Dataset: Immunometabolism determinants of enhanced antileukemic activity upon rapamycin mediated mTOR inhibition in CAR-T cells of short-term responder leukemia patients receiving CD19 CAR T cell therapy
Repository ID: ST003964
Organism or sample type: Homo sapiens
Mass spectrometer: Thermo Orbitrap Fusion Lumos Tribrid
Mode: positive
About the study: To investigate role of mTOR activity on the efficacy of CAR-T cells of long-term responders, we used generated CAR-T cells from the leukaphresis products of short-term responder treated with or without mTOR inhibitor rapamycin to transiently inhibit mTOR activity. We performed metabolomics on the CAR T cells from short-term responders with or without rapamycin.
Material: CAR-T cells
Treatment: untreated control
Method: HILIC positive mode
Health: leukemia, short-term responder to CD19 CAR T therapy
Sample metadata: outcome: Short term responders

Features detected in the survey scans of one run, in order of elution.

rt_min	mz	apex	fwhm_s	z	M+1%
10.18	122.0812	4.7e5	7	-	-
10.18	363.1697	4.0e5	8	1	16
10.19	328.9971	1.0e6	11	1	9
10.19	147.0764	6.1e5	19	1	7
10.19	86.0964	3.5e5	4	-	-
10.19	150.0584	3.5e5	7	-	-
10.19	116.0706	2.9e5	7	-	-
10.19	121.9662	2.0e5	29	-	-
10.19	220.0752	1.5e5	5	-	-
10.19	721.5060	1.5e5	24	-	-
10.19	101.0709	1.4e5	27	-	-
10.19	96.9218	1.3e5	22	-	-
10.20	83.0603	1.4e6	8	-	-
10.20	133.0971	2.6e5	8	-	-
10.20	95.0603	2.5e5	8	-	-
10.20	225.0905	1.7e5	9	-	-
10.20	386.9556	1.3e5	13	-	-
10.21	130.1590	4.6e5	8	-	-
10.21	100.1121	1.4e5	28	-	-
10.22	663.4533	1.5e5	27	-	-
10.23	81.0447	5.5e5	16	-	-
10.23	332.0588	2.7e5	13	-	-
10.23	182.0318	1.7e5	24	-	-
10.24	275.0673	1.1e6	11	1	8
10.24	262.0857	2.2e5	20	-	-
10.24	311.1385	1.4e5	8	-	-
10.25	313.0233	1.1e6	14	-	-
10.25	122.0811	6.2e5	4	-	-
10.25	252.0198	4.5e5	23	-	-
10.26	251.0698	2.5e5	10	-	-
10.27	125.1073	7.7e5	20	1	9
10.27	130.0975	1.5e5	10	-	-
10.28	130.1590	5.0e5	4	-	-
10.29	158.1539	1.3e5	27	-	-
10.30	102.0549	2.7e5	26	-	-
10.30	293.1280	1.6e5	8	-	-
10.31	97.0760	2.4e5	13	-	-
10.31	91.0502	2.1e5	17	-	-
10.31	139.1230	2.0e5	27	-	-
10.31	247.0939	1.6e5	13	-	-
10.32	118.0862	1.1e6	7	-	-
10.32	103.9553	1.7e5	16	-	-
10.32	239.1491	1.7e5	23	-	-
10.32	157.1084	1.5e5	17	-	-
10.33	200.0230	7.8e5	23	-	-
10.33	200.9966	7.3e5	26	1	11
10.33	125.1073	7.2e5	6	-	-
10.33	195.1227	6.3e5	28	-	-
10.33	86.0964	3.1e5	8	-	-
10.33	210.9931	2.1e5	18	-	-
10.33	138.0913	1.5e5	27	-	-
10.34	83.0603	1.4e6	4	-	-
10.34	85.0283	2.1e5	5	-	-
10.35	122.0811	7.1e5	6	1	6
10.35	375.0983	1.6e5	14	-	-
10.36	279.0387	4.9e5	5	1	10
10.36	158.0125	4.5e5	25	-	-
10.36	228.0198	3.7e5	20	-	-
10.36	114.0661	3.0e5	3	-	-
10.36	129.0658	1.7e5	20	-	-
10.36	205.9825	1.5e5	4	-	-
10.36	97.9913	1.4e5	15	-	-
10.36	154.0050	1.3e5	16	-	-
10.37	225.2075	5.8e5	10	1	15
10.37	314.0573	5.6e5	4	1	12
10.37	165.0509	5.0e5	25	-	-
10.37	157.9746	2.8e5	25	-	-
10.37	128.0818	2.5e5	19	-	-
10.37	104.0706	2.1e5	5	-	-
10.37	202.2165	2.0e5	28	-	-
10.37	194.1176	2.0e5	18	-	-
10.37	175.0013	1.8e5	25	-	-
10.37	152.0473	1.7e5	26	-	-
10.37	430.1613	1.4e5	5	-	-
10.37	353.2433	1.3e5	4	-	-
10.38	213.0903	2.0e5	7	-	-
10.38	190.0087	1.5e5	5	-	-
10.38	76.0757	1.4e5	4	-	-
10.39	203.0526	1.0e6	2	-	-
10.39	151.0965	3.9e5	29	-	-
10.39	219.0267	3.1e5	2	-	-
10.39	242.0775	2.5e5	2	-	-
10.39	162.9070	1.4e5	2	-	-
10.39	144.9275	1.4e5	4	-	-
10.40	298.0834	1.2e6	4	1	10
10.40	187.1442	6.9e5	3	-	-
10.40	133.9824	6.4e5	3	-	-
10.40	297.0494	6.1e5	11	-	-
10.40	129.1023	2.1e5	4	-	-
10.40	107.9668	1.9e5	2	-	-
10.41	226.9881	1.0e6	3	-	-
10.41	262.9817	1.0e6	2	-	-
10.41	186.0744	8.2e5	2	-	-
10.41	180.9785	5.8e5	4	-	-
10.41	217.1048	4.2e5	4	-	-
10.41	125.1302	3.9e5	2	-	-
10.42	366.9752	1.4e6	3	-	-
10.42	202.9692	1.3e6	2	-	-
10.42	169.0941	1.3e6	2	-	-
10.42	128.9535	1.2e6	3	-	-
10.42	333.1004	1.1e6	2	-	-
10.42	326.0562	9.9e5	2	-	-
10.42	344.9844	9.1e5	2	-	-
10.42	162.0501	8.5e5	2	-	-
10.42	173.0785	4.1e5	3	-	-
10.43	292.9599	1.6e6	4	-	-
10.43	556.9955	1.3e6	3	-	-
10.43	638.9987	1.1e6	3	-	-
10.43	374.9627	1.1e6	4	-	-
10.43	538.9688	6.3e5	2	-	-
10.44	274.0828	7.4e5	3	-	-
10.45	747.0008	7.3e5	7	-	-
10.45	296.0658	6.7e5	3	-	-
10.46	845.0237	1.1e6	6	-	-
10.46	90.9766	5.4e5	3	-	-
10.47	244.9540	1.6e6	9	-	-
10.47	269.0349	1.1e6	9	-	-
10.48	843.5205	1.4e6	5	-	-
10.48	664.9978	1.3e6	8	-	-
10.48	406.0438	9.7e5	6	-	-
10.48	108.2525	8.6e5	8	-	-
10.49	802.5186	1.6e6	5	2	62
10.49	556.0084	1.4e6	6	-	-
10.49	75.4458	1.1e6	7	-	-
10.49	108.2505	1.1e6	8	-	-
10.49	570.0491	1.1e6	3	-	-
10.49	87.7497	1.0e6	8	-	-
10.49	128.7513	7.7e5	8	-	-
10.50	884.5222	1.0e6	6	-	-
10.50	283.0142	9.7e5	4	-	-
10.50	116.0706	9.2e5	11	-	-
10.50	87.7513	8.8e5	9	-	-
10.50	84.5573	8.4e5	6	-	-
10.50	146.0189	8.1e5	8	-	-
10.51	543.9823	6.9e5	5	-	-
10.51	419.9917	6.4e5	6	-	-
10.52	106.9965	1.5e6	9	-	-
10.52	269.9934	1.1e6	8	-	-
10.53	268.9662	1.6e6	5	-	-
10.53	105.0003	6.8e5	4	-	-
10.54	584.9834	1.3e6	4	-	-
10.55	80.1310	7.9e5	12	-	-
10.55	408.9605	4.9e5	2	-	-
10.56	744.0066	1.5e6	2	-	-
10.56	826.0092	1.3e6	2	-	-
10.57	721.0014	4.9e5	6	-	-
10.58	644.9945	1.4e6	3	-	-
10.58	251.0368	7.3e5	2	-	-
10.58	726.9972	5.9e5	3	-	-
10.58	420.0152	5.5e5	2	-	-
10.58	398.0333	4.9e5	2	-	-
10.59	463.9788	1.2e6	2	-	-
10.59	545.9819	6.6e5	2	-	-
10.59	143.0484	6.5e5	3	-	-
10.59	268.0966	6.4e5	4	-	-
10.59	290.0785	3.4e5	3	-	-
10.59	284.9932	2.3e5	6	-	-
10.60	83.0604	1.2e6	8	-	-
10.60	74.0964	7.4e5	6	-	-
10.60	362.9821	3.2e5	3	-	-
10.61	280.9544	2.3e5	7	-	-
10.61	140.0682	1.7e5	5	-	-
10.61	329.1570	2.1e5	7	-	-
10.61	255.9862	1.7e5	6	-	-
10.61	335.1096	1.7e5	3	-	-
10.62	556.9953	1.6e6	8	-	-
10.62	292.9600	1.2e6	6	-	-
10.62	128.9535	9.6e5	6	-	-
10.62	102.1277	7.5e5	11	-	-
10.62	374.9627	7.3e5	8	-	-
10.62	456.9655	5.3e5	5	-	-
10.62	508.9904	3.3e5	5	-	-
10.62	312.0047	3.2e5	5	-	-
10.62	310.2354	2.6e5	5	-	-
10.62	490.9633	2.3e5	4	-	-
10.62	329.0066	2.0e5	4	-	-
10.62	803.0046	1.6e5	4	-	-
10.62	215.0638	1.6e5	4	-	-
10.63	366.9752	9.2e5	7	-	-
10.63	202.9693	8.3e5	7	-	-
10.63	426.9875	5.1e5	5	-	-
10.63	461.9950	4.5e5	6	-	-
10.63	543.9982	3.1e5	4	-	-
10.63	250.1777	1.9e5	5	-	-
10.63	215.9857	1.5e5	4	-	-
10.63	230.0014	1.5e5	4	-	-
10.64	297.9888	1.4e6	6	-	-
10.64	133.9825	1.2e6	7	-	-
10.64	226.9880	7.8e5	6	-	-
10.64	192.0244	5.0e5	4	-	-
10.64	274.0274	4.2e5	3	-	-
10.64	356.0302	3.3e5	2	-	-
10.64	379.9917	3.0e5	6	-	-
10.64	147.9982	2.9e5	5	-	-
10.64	271.9730	2.6e5	4	-	-
10.64	326.9569	2.6e5	3	-	-
10.64	438.0330	2.3e5	3	-	-
10.64	246.9510	2.2e5	5	-	-
10.64	299.0091	1.5e5	5	-	-
10.64	120.9662	1.4e5	5	-	-
